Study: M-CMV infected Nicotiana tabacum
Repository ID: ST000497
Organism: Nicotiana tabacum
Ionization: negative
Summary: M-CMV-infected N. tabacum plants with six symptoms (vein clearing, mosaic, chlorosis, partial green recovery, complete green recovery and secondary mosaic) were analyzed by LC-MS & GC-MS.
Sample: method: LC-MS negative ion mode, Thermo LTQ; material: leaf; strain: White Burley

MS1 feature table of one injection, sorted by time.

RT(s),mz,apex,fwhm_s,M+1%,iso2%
14,160.2,4.8e2,21,-,-
20,228.3,5.3e2,21,-,-
23,96.2,8.4e2,6,-,-
27,178.3,7.9e2,18,-,-
28,90.3,1.3e3,4,-,-
28,96.1,6.1e2,4,-,-
29,86.3,1.1e3,9,-,-
33,382.8,2.3e3,2,15,-
33,597.0,1.1e3,3,18,-
33,619.0,6.0e2,2,-,-
33,407.2,2.2e3,4,-,-
33,382.2,1.8e3,2,-,-
33,613.0,1.6e3,2,28,-
33,246.9,1.1e3,2,-,-
34,427.2,3.6e3,2,-,-
34,390.2,2.0e3,2,-,-
34,85.1,1.2e3,2,-,-
34,426.2,1.2e3,2,-,-
34,379.1,8.2e2,2,-,-
34,638.2,1.5e3,2,-,-
34,311.2,6.5e2,2,-,-
35,217.0,1.3e3,3,-,-
35,110.2,1.1e3,4,-,-
35,203.0,3.7e3,4,-,-
35,454.7,1.5e3,2,-,-
36,393.0,4.0e3,2,-,-
36,315.0,2.5e3,4,-,-
36,350.1,3.4e3,4,-,-
36,102.3,2.5e3,3,-,-
37,391.1,3.2e3,2,-,-
37,492.9,4.5e3,1,-,-
37,423.0,4.4e3,2,-,-
37,302.1,4.3e3,5,-,-
37,291.0,3.8e3,7,-,-
37,424.0,3.6e3,7,-,-
37,385.0,3.3e3,3,-,-
37,521.0,3.1e3,3,-,-
37,304.3,3.0e3,3,-,-
37,493.9,3.0e3,3,-,-
37,420.9,2.8e3,5,-,-
37,479.9,2.7e3,3,-,-
37,421.9,2.5e3,5,-,-
37,458.9,2.5e3,3,-,-
37,329.0,2.4e3,3,-,-
37,177.0,2.3e3,2,-,-
38,330.9,3.6e3,1,-,-
38,376.9,3.6e3,6,-,-
38,309.0,3.6e3,5,-,-
38,310.9,3.6e3,2,-,-
38,720.8,3.6e3,4,-,-
38,626.9,3.3e3,5,64,-
38,527.0,3.3e3,8,-,-
38,478.9,3.2e3,2,-,-
38,560.9,3.1e3,4,-,-
38,484.0,3.1e3,3,-,-
38,473.9,3.1e3,6,-,-
38,272.1,3.1e3,8,-,-
38,204.1,2.9e3,4,-,-
38,553.9,2.8e3,9,-,-
38,482.9,2.8e3,3,-,-
38,750.7,2.8e3,6,-,-
38,544.0,2.8e3,5,-,-
38,726.8,2.7e3,3,-,-
38,654.9,2.7e3,4,-,-
38,651.9,2.7e3,6,-,-
38,430.9,2.6e3,5,-,-
38,647.9,2.6e3,3,-,-
38,718.1,2.6e3,3,-,-
38,525.0,2.5e3,5,-,-
38,532.0,2.4e3,4,-,-
38,596.0,2.4e3,2,-,-
38,558.0,2.4e3,4,-,-
38,711.9,2.4e3,4,-,-
38,534.9,2.3e3,2,-,-
38,565.0,2.3e3,6,-,-
38,398.0,2.3e3,3,-,-
38,496.9,2.2e3,2,-,-
38,520.1,2.2e3,4,-,-
38,407.1,2.2e3,5,-,-
38,631.9,2.1e3,5,-,-
38,575.0,2.1e3,8,-,-
38,461.1,2.1e3,3,-,-
38,599.1,2.0e3,5,-,-
38,714.7,2.0e3,3,-,-
38,578.0,1.9e3,3,-,-
38,453.0,1.8e3,7,-,-
38,820.6,1.7e3,3,-,-
38,394.1,1.7e3,2,-,-
38,397.0,1.6e3,3,-,-
38,212.0,4.5e3,3,-,-
38,540.6,3.7e3,2,-,-
38,439.9,3.4e3,3,-,-
38,817.5,3.2e3,3,-,-
38,542.9,3.1e3,2,-,-
38,506.9,3.1e3,5,-,-
38,522.8,3.1e3,3,-,-
38,477.8,3.0e3,2,-,-
38,234.0,2.9e3,2,-,-
38,608.0,2.9e3,3,-,-
38,495.9,2.9e3,3,-,-
38,295.0,2.9e3,3,-,-
38,474.8,2.8e3,3,-,-
38,653.0,2.8e3,2,-,-
38,440.9,2.8e3,3,-,-
38,312.9,2.7e3,2,-,-
38,577.0,2.5e3,5,-,-
38,574.1,2.5e3,3,-,-
38,576.0,2.5e3,5,-,-
38,692.9,2.5e3,3,-,-
38,728.9,2.4e3,2,-,-
38,775.9,2.4e3,7,-,-
38,127.1,2.4e3,5,-,-
38,533.0,2.3e3,4,-,-
38,738.7,2.3e3,2,-,-
38,528.9,2.3e3,6,-,-
38,697.9,2.2e3,6,-,-
38,579.0,2.2e3,3,-,-
38,737.7,2.2e3,2,-,-
38,498.9,2.2e3,3,-,-
38,693.9,2.2e3,4,-,-
38,205.0,2.1e3,8,-,-
38,451.0,2.1e3,8,-,-
38,562.9,2.1e3,5,-,-
38,713.6,2.1e3,3,-,-
38,855.7,2.0e3,4,-,-
38,582.2,2.0e3,4,-,-
38,848.6,1.9e3,4,-,-
38,887.0,1.9e3,3,-,-
38,536.9,1.9e3,3,-,-
38,941.7,1.8e3,5,-,-
38,746.9,1.8e3,2,-,-
38,698.9,1.7e3,6,-,-
38,643.7,1.7e3,2,-,-
38,661.9,1.7e3,2,-,-
38,580.9,1.7e3,2,-,-
38,355.1,1.4e3,2,-,-
38,452.0,1.4e3,5,-,-
39,237.9,4.0e3,2,-,-
39,541.6,3.7e3,2,-,-
39,339.9,3.7e3,3,-,-
39,539.7,3.6e3,3,-,-
39,538.7,3.5e3,4,-,-
39,681.7,3.3e3,4,-,-
39,176.0,3.2e3,3,-,-
39,462.1,3.0e3,2,-,-
39,549.8,2.9e3,3,-,-
39,436.2,2.9e3,3,-,-
39,827.6,2.6e3,3,-,-
39,642.7,2.5e3,2,-,-
39,764.8,2.4e3,5,-,-
39,320.0,2.4e3,4,-,-
39,559.9,2.3e3,3,-,-
39,671.9,2.2e3,6,-,-
39,678.8,2.2e3,7,-,-
39,744.0,2.2e3,3,-,-
39,513.1,2.1e3,3,-,-
39,966.5,2.1e3,4,-,-
39,979.5,2.1e3,2,-,-
39,753.2,2.1e3,4,-,-
39,908.7,2.1e3,3,-,-
39,724.8,2.1e3,3,-,-
39,374.8,2.0e3,3,-,-
39,835.8,2.0e3,3,-,-
39,758.7,1.9e3,3,-,-
39,684.7,1.8e3,3,-,-
39,984.5,1.7e3,3,-,-
39,901.2,1.6e3,4,-,-
39,763.8,1.5e3,2,-,-
39,508.9,1.2e3,4,-,-
39,766.8,4.1e3,2,-,-
39,706.8,4.1e3,3,-,-
39,300.9,3.9e3,3,-,-
39,499.8,3.8e3,3,-,-
39,605.7,3.8e3,3,-,-
39,669.8,3.7e3,2,52,-
39,299.9,3.6e3,3,-,-
39,640.6,3.1e3,2,-,-
39,903.9,3.0e3,3,-,-
39,303.0,2.9e3,4,-,-
39,638.4,2.8e3,2,-,-
39,777.3,2.6e3,3,-,-
39,807.7,2.6e3,4,-,-
39,806.7,2.5e3,3,-,-
39,868.5,2.5e3,3,-,-
39,571.0,2.5e3,4,-,-
39,871.5,2.5e3,4,-,-
39,879.5,2.4e3,3,-,-
39,676.8,2.3e3,2,-,-
39,808.8,2.3e3,3,-,-
39,922.8,2.2e3,3,-,-
39,751.9,2.0e3,5,-,-
39,749.7,2.0e3,4,-,-
39,915.0,1.8e3,4,-,-
39,869.5,4.3e3,2,-,-
39,603.1,3.7e3,1,-,-
39,779.7,3.0e3,4,-,-
39,687.8,2.9e3,3,-,-
39,584.6,2.8e3,2,-,-
39,740.7,2.8e3,3,-,-
39,867.6,2.8e3,4,-,-
39,708.8,2.7e3,3,-,-
39,649.9,2.3e3,4,-,-
39,778.6,2.2e3,2,-,-
39,895.9,2.2e3,6,-,-
39,761.9,2.1e3,6,-,-
39,812.7,2.0e3,2,-,-
39,861.7,2.0e3,3,-,-
39,733.9,1.9e3,4,-,-
39,877.8,1.7e3,4,-,-
39,823.6,1.7e3,4,-,-
39,890.6,1.6e3,3,-,-
40,126.1,4.4e3,3,-,-
40,485.8,4.4e3,3,-,-
40,260.2,4.0e3,6,-,-
40,469.9,3.9e3,5,-,-
40,446.9,3.7e3,3,-,-
40,346.0,3.6e3,6,-,-
40,857.9,3.5e3,2,-,-
40,323.0,3.1e3,11,-,-
40,788.7,3.1e3,3,66,-
40,218.1,3.1e3,3,-,-
40,688.9,2.9e3,3,-,-
40,798.0,2.8e3,6,-,-
40,790.8,2.8e3,3,-,-
40,624.9,2.7e3,5,-,-
40,488.9,2.7e3,8,-,-
40,679.9,2.5e3,5,-,-
40,470.9,2.4e3,6,-,-
40,690.9,2.4e3,6,-,-
40,787.7,2.3e3,3,-,-
40,875.4,2.3e3,2,-,-
40,725.9,2.3e3,4,-,-
40,824.6,2.3e3,3,-,-
40,902.7,2.2e3,4,-,-
40,851.5,2.2e3,4,-,-
40,610.7,2.2e3,6,-,-
40,866.0,2.1e3,3,-,-
40,825.6,2.1e3,5,-,-
40,847.4,2.0e3,3,-,-
40,846.5,1.9e3,2,-,-
40,956.0,1.9e3,3,-,-
40,762.9,1.8e3,3,-,-
40,623.1,1.7e3,4,-,-
40,531.0,1.4e3,9,-,-
40,794.9,1.3e3,4,-,-
40,387.0,3.9e3,5,-,-
40,548.8,3.6e3,4,-,-
40,386.0,3.6e3,6,-,-
40,838.0,3.4e3,3,69,-
40,509.9,3.1e3,1,-,-
40,318.2,3.1e3,5,-,-
40,735.7,2.8e3,5,73,-
40,408.3,2.7e3,3,-,-
40,990.9,2.7e3,4,-,-
40,424.9,2.7e3,6,-,-
40,456.0,2.6e3,3,-,-
40,907.7,2.4e3,3,-,-
40,507.9,2.4e3,8,-,-
40,774.0,2.3e3,6,63,-
40,874.6,2.3e3,4,-,-
40,609.8,2.3e3,6,-,-
40,799.6,2.1e3,4,-,-
40,833.6,2.1e3,4,-,-
40,344.9,2.1e3,6,-,-
40,353.0,2.0e3,6,-,-
40,968.8,2.0e3,3,-,-
40,734.9,1.6e3,4,-,-
40,935.8,1.6e3,2,-,-
40,589.9,1.3e3,4,-,-
41,594.8,4.4e3,2,33,-
41,379.1,4.2e3,5,-,-
41,348.0,4.1e3,5,-,-
41,597.0,4.1e3,2,-,-
41,448.0,4.0e3,4,-,-
41,598.1,3.9e3,4,-,-
41,434.1,3.6e3,3,-,-
41,426.0,3.5e3,3,-,-
41,116.2,3.5e3,3,-,-
41,432.1,3.4e3,4,-,-
41,638.0,3.2e3,1,-,-
41,541.0,2.9e3,2,-,-
41,298.1,2.9e3,2,-,-
41,756.6,2.8e3,3,-,-
41,317.1,2.7e3,6,-,-
41,95.1,2.6e3,6,-,-
41,329.3,2.5e3,2,-,-
41,344.0,2.5e3,4,-,-
41,695.1,2.5e3,3,-,-
41,617.1,2.4e3,3,-,-
41,155.1,2.4e3,5,-,-
41,307.2,2.3e3,2,-,-
41,620.0,2.3e3,3,-,-
41,815.9,2.3e3,5,-,-
41,319.0,2.2e3,6,-,-
41,457.0,2.1e3,6,-,-
41,771.3,2.1e3,2,-,-
41,800.5,2.1e3,3,-,-
41,659.9,2.0e3,6,-,-
41,85.1,1.9e3,2,-,-
41,614.1,1.9e3,2,-,-
41,392.1,1.9e3,6,-,-
41,446.1,1.8e3,4,-,-
41,327.0,1.8e3,3,-,-
41,592.1,1.8e3,4,-,-
41,673.3,1.6e3,5,-,-
41,674.3,1.6e3,4,-,-
41,680.5,1.4e3,4,-,-
41,402.9,3.4e3,5,-,-
41,174.2,3.3e3,3,-,-
41,658.0,3.0e3,2,-,-
41,396.0,2.8e3,4,-,-
41,629.0,2.6e3,7,-,-
41,528.1,2.5e3,4,-,-
41,442.0,2.5e3,5,-,-
41,534.0,2.3e3,5,-,-
41,435.0,2.3e3,3,-,-
41,613.1,2.1e3,2,-,-
41,701.2,2.0e3,3,-,-
41,343.1,2.0e3,3,-,-
41,415.9,1.9e3,3,-,-
41,642.1,1.7e3,3,-,-
41,182.2,1.7e3,2,-,-
41,555.1,1.5e3,6,-,-
42,395.1,4.4e3,3,-,-
42,144.3,4.3e3,2,-,-
42,397.0,4.0e3,2,-,-
42,360.1,3.9e3,3,-,-
42,359.0,3.6e3,6,-,-
42,388.9,3.0e3,4,-,-
42,280.0,3.0e3,7,-,-
42,227.1,2.5e3,9,-,-
42,591.0,2.3e3,6,-,-
42,476.1,2.3e3,2,-,-
42,498.1,2.2e3,4,-,-
42,428.0,2.0e3,4,-,-
42,508.9,1.8e3,7,-,-
42,593.0,1.5e3,2,-,-
42,656.0,1.4e3,3,-,-
42,645.1,1.3e3,4,-,-
42,496.1,9.9e2,7,-,-
42,489.9,9.1e2,6,-,-
42,228.1,4.4e3,3,-,-
42,321.1,3.2e3,5,-,-
42,325.9,2.6e3,4,-,-
42,514.0,2.2e3,3,-,-
42,311.1,2.1e3,3,-,-
42,169.2,1.9e3,3,-,-
42,732.8,1.8e3,3,-,-
42,314.1,1.7e3,5,-,-
42,482.1,1.6e3,5,-,-
42,468.9,1.4e3,5,-,-
42,312.0,1.2e3,6,-,-
42,559.9,9.7e2,5,-,-
42,615.2,8.8e2,7,-,-
43,315.0,3.4e3,5,-,-
43,80.3,1.5e3,6,-,-
43,584.9,1.4e3,4,-,-
43,574.0,1.2e3,2,-,-
43,808.3,9.2e2,3,-,-
43,328.0,9.0e2,6,-,-
43,154.1,3.8e3,3,-,-
43,337.1,3.1e3,4,31,-
43,445.1,2.1e3,2,-,-
43,338.9,1.8e3,6,-,-
43,502.0,1.8e3,5,-,-
43,546.0,1.7e3,5,-,-
43,568.0,1.6e3,5,-,-
43,501.0,1.5e3,5,-,-
43,194.0,1.4e3,8,-,-
43,198.0,1.3e3,3,-,-
43,582.7,1.2e3,3,-,-
43,524.1,1.2e3,3,-,-
43,402.1,1.6e3,4,-,-
43,170.1,1.4e3,4,-,-
43,618.8,1.2e3,3,-,-
43,466.9,1.2e3,3,-,-
43,429.0,1.2e3,6,-,-
44,398.6,4.1e3,2,-,-
44,153.0,2.4e3,5,-,-
44,357.0,2.2e3,8,-,-
44,302.9,2.1e3,5,-,-
44,418.9,1.9e3,3,-,-
44,332.9,1.7e3,2,-,-
44,294.9,1.7e3,7,-,-
44,216.3,1.6e3,4,-,-
44,483.0,1.6e3,5,-,-
44,197.0,1.5e3,8,-,-
44,258.0,1.4e3,6,-,-
44,558.3,1.3e3,2,-,-
44,518.9,1.3e3,3,-,-
44,109.0,9.7e2,5,-,-
44,517.8,9.6e2,5,-,-
44,646.2,9.3e2,5,-,-
44,374.2,8.7e2,8,-,-
44,633.9,8.4e2,3,-,-
44,262.9,4.4e3,6,-,-
44,177.0,3.6e3,17,-,-
44,189.1,3.3e3,4,-,-
44,297.0,2.9e3,3,-,-
44,479.0,2.5e3,5,-,-
